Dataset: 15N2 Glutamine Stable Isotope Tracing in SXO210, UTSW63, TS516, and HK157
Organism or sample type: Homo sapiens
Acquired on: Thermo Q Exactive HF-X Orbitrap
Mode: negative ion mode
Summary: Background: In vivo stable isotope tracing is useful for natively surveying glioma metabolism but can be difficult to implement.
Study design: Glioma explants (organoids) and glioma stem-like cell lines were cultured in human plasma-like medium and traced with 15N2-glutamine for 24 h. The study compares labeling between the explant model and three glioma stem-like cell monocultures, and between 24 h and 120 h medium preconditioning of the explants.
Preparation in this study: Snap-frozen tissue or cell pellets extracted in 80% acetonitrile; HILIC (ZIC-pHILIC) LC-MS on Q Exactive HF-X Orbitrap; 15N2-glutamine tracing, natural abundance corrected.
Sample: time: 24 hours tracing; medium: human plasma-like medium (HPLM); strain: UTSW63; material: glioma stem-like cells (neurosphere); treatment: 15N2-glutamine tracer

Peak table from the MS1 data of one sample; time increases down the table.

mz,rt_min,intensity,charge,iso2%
204.904,11.15,3.7e4,-,-
89.026,11.17,3.1e4,-,-
158.989,11.19,6.2e4,-,-
176.983,11.21,4.5e4,-,-
318.864,11.21,3.5e4,-,-
342.882,11.21,3.2e4,-,-
231.016,11.21,3.0e4,-,-
278.929,11.23,7.5e4,-,-
140.985,11.23,5.7e4,-,-
141.020,11.23,3.8e4,-,-
94.963,11.23,3.4e4,-,-
433.015,11.23,3.3e4,-,-
211.964,11.23,3.1e4,-,-
302.947,11.25,1.1e5,-,-
101.042,11.25,3.6e4,-,-
345.015,11.25,3.4e4,-,-
368.976,11.27,3.2e4,-,-
125.001,11.31,3.1e4,-,-
161.959,11.34,9.7e4,-,-
178.972,11.34,6.8e4,-,-
172.953,11.34,4.2e4,-,-
155.037,11.34,3.8e4,-,-
374.920,11.36,3.1e4,-,-
220.037,11.38,3.2e4,-,-
161.959,11.40,1.7e5,-,-
124.007,11.40,4.5e4,-,-
119.947,11.40,3.7e4,-,-
205.052,11.40,3.2e4,-,-
174.962,11.42,4.8e4,-,-
73.041,11.42,3.7e4,-,-
76.970,11.44,1.7e5,-,-
159.066,11.44,3.0e4,-,-
188.970,11.46,1.2e5,-,-
360.989,11.46,3.5e4,-,-
271.971,11.46,3.4e4,-,-
234.015,11.46,3.3e4,-,-
522.980,11.48,4.3e4,-,-
127.001,11.48,3.2e4,-,-
137.003,11.50,5.4e5,-,-
521.983,11.50,5.8e4,-,-
141.020,11.50,3.5e4,-,-
157.062,11.50,3.1e4,-,-
76.970,11.52,1.5e5,-,-
193.026,11.52,5.2e4,-,-
224.835,11.52,5.0e4,-,-
638.965,11.52,3.9e4,-,-
202.026,11.52,3.6e4,-,-
352.996,11.52,3.3e4,-,-
184.984,11.52,3.2e4,-,-
400.867,11.52,3.0e4,-,-
141.048,11.54,5.9e4,-,-
402.994,11.54,5.0e4,-,-
321.037,11.54,3.1e4,-,-
579.027,11.56,2.5e5,1,-
601.009,11.56,5.3e4,-,-
192.955,11.56,4.6e4,-,-
169.030,11.56,4.5e4,-,-
616.983,11.56,3.6e4,-,-
538.860,11.56,3.6e4,-,-
139.938,11.56,3.0e4,-,-
154.947,11.58,5.6e5,-,-
318.921,11.58,8.2e4,-,-
289.009,11.58,5.2e4,-,-
194.900,11.58,4.3e4,-,-
271.472,11.58,3.7e4,-,-
338.988,11.60,4.7e4,-,-
177.040,11.60,3.2e4,-,-
328.984,11.62,8.5e4,-,-
146.966,11.62,7.8e4,-,-
174.992,11.62,5.7e4,-,-
246.981,11.64,2.1e5,-,-
426.961,11.64,4.2e4,-,-
209.029,11.64,3.5e4,-,-
93.009,11.64,3.0e4,-,-
116.905,11.66,8.0e4,-,-
194.856,11.66,6.6e4,-,-
155.037,11.66,3.3e4,-,-
282.957,11.68,3.9e4,-,-
212.079,11.68,3.1e4,-,-
116.025,11.70,1.0e5,-,-
173.000,11.70,3.7e4,-,-
448.989,11.70,3.6e4,-,-
99.009,11.72,7.1e4,-,-
242.051,11.72,5.9e4,-,-
194.912,11.72,4.6e4,-,-
156.994,11.72,3.9e4,-,-
233.978,11.72,3.7e4,-,-
119.010,11.73,5.2e4,-,-
298.931,11.73,4.8e4,-,-
94.963,11.73,3.1e4,-,-
99.006,11.75,5.7e5,-,-
154.965,11.75,4.0e4,-,-
137.003,11.77,5.7e5,-,-
144.975,11.77,6.6e4,-,-
135.045,11.77,3.7e4,-,-
73.041,11.77,3.6e4,-,-
159.031,11.77,3.4e4,-,-
334.895,11.77,3.0e4,-,-
224.838,11.79,5.9e4,-,-
368.919,11.79,5.4e4,-,-
280.903,11.79,3.1e4,-,-
176.056,11.79,3.1e4,-,-
214.926,11.79,3.0e4,-,-
384.951,11.81,5.5e4,-,-
352.945,11.81,4.5e4,-,-
237.124,11.81,3.9e4,-,-
112.051,11.81,3.4e4,-,-
442.935,11.81,3.4e4,-,-
238.910,11.81,3.2e4,-,-
131.082,11.83,7.0e4,-,-
141.013,11.83,4.9e4,-,-
400.924,11.83,4.4e4,-,-
135.945,11.85,4.9e5,-,-
100.985,11.85,1.4e5,-,-
162.982,11.85,4.1e4,-,-
213.085,11.85,4.0e4,-,-
155.037,11.85,4.0e4,-,-
141.013,11.85,3.4e4,-,-
99.008,11.89,6.3e4,-,-
87.020,11.89,3.4e4,-,-
118.992,11.89,3.2e4,-,-
140.985,11.91,6.3e4,-,-
88.048,11.91,3.4e4,-,-
185.082,11.91,3.3e4,-,-
94.030,11.93,4.2e4,-,-
127.040,11.93,3.7e4,-,-
339.200,11.93,3.2e4,-,-
129.030,11.95,3.8e4,-,-
139.938,11.97,3.1e4,-,-
270.101,11.99,1.7e5,-,-
116.952,11.99,1.6e5,-,-
181.015,11.99,1.1e5,-,-
344.958,11.99,1.1e5,-,-
116.921,11.99,3.2e4,-,-
262.955,12.01,2.4e5,-,-
263.012,12.01,6.0e4,-,-
270.942,12.01,3.4e4,-,-
132.946,12.01,3.3e4,-,-
197.903,12.03,6.1e4,-,-
138.910,12.03,5.7e4,-,-
372.878,12.03,3.6e4,-,-
135.045,12.03,3.3e4,-,-
176.010,12.05,3.2e5,1,-
224.835,12.05,7.7e4,-,-
176.895,12.05,6.7e4,-,-
428.837,12.07,4.1e4,-,-
168.949,12.07,4.0e4,-,-
114.934,12.09,5.3e5,-,-
194.854,12.09,1.8e5,-,-
194.901,12.09,1.3e5,-,-
96.977,12.09,5.0e4,-,-
118.927,12.10,3.1e5,-,-
196.904,12.10,1.7e5,1,-
136.891,12.10,1.5e5,-,-
178.972,12.10,6.5e4,-,-
139.975,12.10,4.5e4,-,-
194.891,12.10,3.3e4,-,-
192.911,12.12,6.1e5,-,-
350.860,12.12,3.2e5,1,-
76.970,12.12,1.4e5,-,-
220.913,12.12,6.1e4,-,-
119.011,12.12,4.9e4,-,-
440.883,12.12,3.4e4,-,-
198.931,12.12,3.2e4,-,-
392.863,12.12,3.1e4,-,-
134.894,12.14,5.3e5,-,-
273.883,12.14,4.4e5,1,10
196.902,12.14,2.7e5,-,-
99.926,12.14,1.3e5,-,-
274.880,12.14,1.3e5,1,-
270.888,12.14,1.2e5,-,-
216.853,12.14,7.5e4,-,-
115.920,12.14,6.1e4,-,-
101.042,12.14,4.2e4,-,-
311.914,12.14,3.7e4,-,-
199.134,12.14,3.5e4,-,-
176.895,12.16,7.5e4,-,-
194.856,12.18,1.5e5,-,-
278.981,12.18,1.5e5,-,-
194.913,12.18,7.3e4,-,-
236.887,12.18,6.3e4,-,-
131.071,12.18,3.4e4,-,-
204.024,12.18,3.3e4,-,-
128.010,12.20,1.6e5,-,-
316.890,12.20,6.3e4,-,-
290.893,12.20,3.7e4,-,-
410.987,12.20,3.2e4,-,-
80.012,12.20,3.2e4,-,-
116.925,12.22,8.3e4,-,-
135.894,12.22,6.1e4,-,-
95.986,12.22,3.2e4,-,-
269.212,12.24,4.3e4,-,-
114.056,12.24,3.6e4,-,-
430.860,12.24,3.4e4,-,-
162.960,12.24,3.0e4,-,-
157.050,12.26,4.4e4,-,-
236.992,12.26,3.6e4,-,-
149.994,12.26,3.2e4,-,-
99.020,12.26,3.1e4,-,-
133.004,12.28,5.0e4,-,-
